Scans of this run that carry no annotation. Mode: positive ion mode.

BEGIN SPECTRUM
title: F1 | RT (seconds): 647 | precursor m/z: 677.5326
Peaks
184.0746 15%
395.2786 22%
396.2801 5%
675.5189 28%
677.5330 100%
END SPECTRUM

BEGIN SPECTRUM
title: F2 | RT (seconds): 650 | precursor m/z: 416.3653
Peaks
123.0810 4%
135.0816 2%
150.0683 22%
151.0755 100%
152.0803 16%
163.0745 3%
177.0915 9%
191.1073 20%
192.1079 3%
416.3659 19%
END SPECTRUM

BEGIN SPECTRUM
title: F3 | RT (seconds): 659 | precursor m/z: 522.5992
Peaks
381.3308 5%
522.5980 100%
END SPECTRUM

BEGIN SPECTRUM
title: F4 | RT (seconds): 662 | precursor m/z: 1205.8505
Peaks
95.0866 4%
265.2546 4%
283.2667 6%
307.2622 15%
309.2793 84%
310.2845 19%
1202.3617 3%
1202.8594 4%
1203.3738 6%
1205.8496 100%
END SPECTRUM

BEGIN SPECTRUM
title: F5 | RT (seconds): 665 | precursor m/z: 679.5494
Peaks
676.5347 9%
677.5386 7%
679.5460 100%
END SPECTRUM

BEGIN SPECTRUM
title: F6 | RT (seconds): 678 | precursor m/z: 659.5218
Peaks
657.5049 4%
659.5220 100%
END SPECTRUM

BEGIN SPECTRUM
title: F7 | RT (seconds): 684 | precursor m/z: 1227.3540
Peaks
265.2484 4%
307.2633 9%
308.2646 3%
309.2802 32%
310.2819 8%
311.2836 3%
1224.8647 7%
1225.3896 5%
1227.3617 100%
END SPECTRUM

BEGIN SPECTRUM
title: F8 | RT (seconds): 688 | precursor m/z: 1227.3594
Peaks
265.2530 3%
307.2641 8%
309.2810 36%
310.2836 7%
1224.8711 4%
1225.3884 2%
1227.3621 100%
END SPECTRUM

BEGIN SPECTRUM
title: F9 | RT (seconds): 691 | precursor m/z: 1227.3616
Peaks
307.2654 5%
308.2656 2%
309.2796 23%
310.2798 7%
311.2889 2%
1224.8835 3%
1225.3831 3%
1227.3596 100%
END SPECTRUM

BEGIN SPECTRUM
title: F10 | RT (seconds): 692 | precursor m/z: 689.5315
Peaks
686.4373 13%
687.4424 5%
689.5326 100%
END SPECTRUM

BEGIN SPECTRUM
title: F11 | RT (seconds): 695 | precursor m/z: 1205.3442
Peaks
95.0877 2%
307.2660 4%
309.2789 30%
310.2848 6%
1202.3662 3%
1202.8744 5%
1203.3671 3%
1205.3486 100%
END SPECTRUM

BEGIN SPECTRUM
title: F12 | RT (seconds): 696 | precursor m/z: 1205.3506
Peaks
265.2538 4%
307.2678 6%
308.2727 2%
309.2798 24%
310.2802 5%
311.2927 2%
1201.8436 2%
1202.3651 2%
1202.8721 6%
1205.3510 100%
END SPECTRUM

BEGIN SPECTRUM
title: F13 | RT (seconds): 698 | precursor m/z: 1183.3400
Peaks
283.2632 3%
307.2635 8%
309.2801 28%
310.2826 5%
1179.3369 14%
1179.8359 16%
1180.3453 11%
1180.8387 5%
1181.3611 2%
1183.3337 100%
END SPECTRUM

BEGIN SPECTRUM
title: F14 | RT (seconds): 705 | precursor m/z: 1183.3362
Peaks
307.2599 4%
309.2787 28%
310.2847 4%
1179.3292 11%
1179.8326 19%
1180.3387 11%
1180.8505 9%
1181.3649 4%
1183.3369 100%
END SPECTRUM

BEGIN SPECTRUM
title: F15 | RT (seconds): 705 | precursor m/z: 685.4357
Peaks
683.4407 2%
685.4367 100%
END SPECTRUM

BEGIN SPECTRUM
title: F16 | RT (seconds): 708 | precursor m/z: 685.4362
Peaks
685.3194 1%
685.4369 100%
END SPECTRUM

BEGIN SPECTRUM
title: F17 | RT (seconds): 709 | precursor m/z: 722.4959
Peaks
495.2668 7%
496.2714 2%
551.3310 10%
552.3360 4%
607.3922 10%
608.3934 3%
663.4543 7%
664.4543 4%
685.4367 100%
686.4400 26%
END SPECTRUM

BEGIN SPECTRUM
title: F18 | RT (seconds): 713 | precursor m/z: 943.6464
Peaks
309.2798 36%
601.5236 9%
943.6445 100%
END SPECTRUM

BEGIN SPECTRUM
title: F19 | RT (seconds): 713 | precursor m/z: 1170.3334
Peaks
283.2655 15%
309.2796 21%
1167.3250 7%
1170.3278 100%
END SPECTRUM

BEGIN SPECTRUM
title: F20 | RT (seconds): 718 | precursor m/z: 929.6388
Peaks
309.2813 19%
310.2832 4%
926.9808 3%
929.6370 100%
END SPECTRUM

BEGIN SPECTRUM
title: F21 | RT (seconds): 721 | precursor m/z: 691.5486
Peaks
559.5224 3%
691.5493 100%
END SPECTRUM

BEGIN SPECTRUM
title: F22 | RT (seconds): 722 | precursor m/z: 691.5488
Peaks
559.5146 3%
691.5488 100%
END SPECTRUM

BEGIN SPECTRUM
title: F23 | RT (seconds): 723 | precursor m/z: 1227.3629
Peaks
265.2531 1%
307.2637 5%
308.2643 2%
309.2806 13%
310.2848 5%
569.3984 1%
1224.3470 1%
1224.8848 3%
1225.3901 2%
1227.3582 100%
END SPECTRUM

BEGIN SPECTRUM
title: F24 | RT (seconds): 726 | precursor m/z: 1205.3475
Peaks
265.2494 2%
307.2651 4%
309.2798 16%
310.2838 3%
701.4746 1%
1201.3485 1%
1202.3627 1%
1202.8696 2%
1203.3770 2%
1205.3484 100%
END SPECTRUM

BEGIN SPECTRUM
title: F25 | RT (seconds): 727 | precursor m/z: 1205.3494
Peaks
109.1024 1%
307.2639 4%
308.2680 2%
309.2790 20%
310.2843 3%
789.5277 1%
1202.3784 1%
1202.8787 2%
1203.3671 1%
1205.3470 100%
END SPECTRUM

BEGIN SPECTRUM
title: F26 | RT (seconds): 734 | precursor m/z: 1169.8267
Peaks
265.2526 5%
283.2654 12%
307.2668 4%
309.2810 25%
1169.8256 100%
END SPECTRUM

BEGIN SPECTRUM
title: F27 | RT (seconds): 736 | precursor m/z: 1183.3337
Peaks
307.2628 2%
309.2792 18%
310.2825 5%
1178.8228 2%
1179.3318 9%
1179.8331 12%
1180.3396 8%
1180.8322 4%
1181.3350 3%
1183.3363 100%
END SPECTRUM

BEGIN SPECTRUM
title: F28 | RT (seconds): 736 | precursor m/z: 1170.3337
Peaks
283.2678 5%
307.2694 3%
309.2789 15%
1167.8251 4%
1170.3293 100%
END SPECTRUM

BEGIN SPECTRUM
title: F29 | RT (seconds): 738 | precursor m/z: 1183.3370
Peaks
307.2619 3%
309.2777 14%
310.2806 3%
1178.8280 2%
1179.3242 7%
1179.8274 10%
1180.3403 8%
1180.8375 7%
1181.3419 3%
1183.3346 100%
END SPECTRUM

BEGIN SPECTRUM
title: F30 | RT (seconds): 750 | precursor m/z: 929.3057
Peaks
265.2496 3%
309.2857 10%
310.2811 4%
927.6433 2%
929.3047 100%
END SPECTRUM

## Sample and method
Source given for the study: food metagenome
Instrument: maXis
Sample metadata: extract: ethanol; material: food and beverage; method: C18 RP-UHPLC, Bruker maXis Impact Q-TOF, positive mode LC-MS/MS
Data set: Global Foodomics dataset 3500
Tags: food
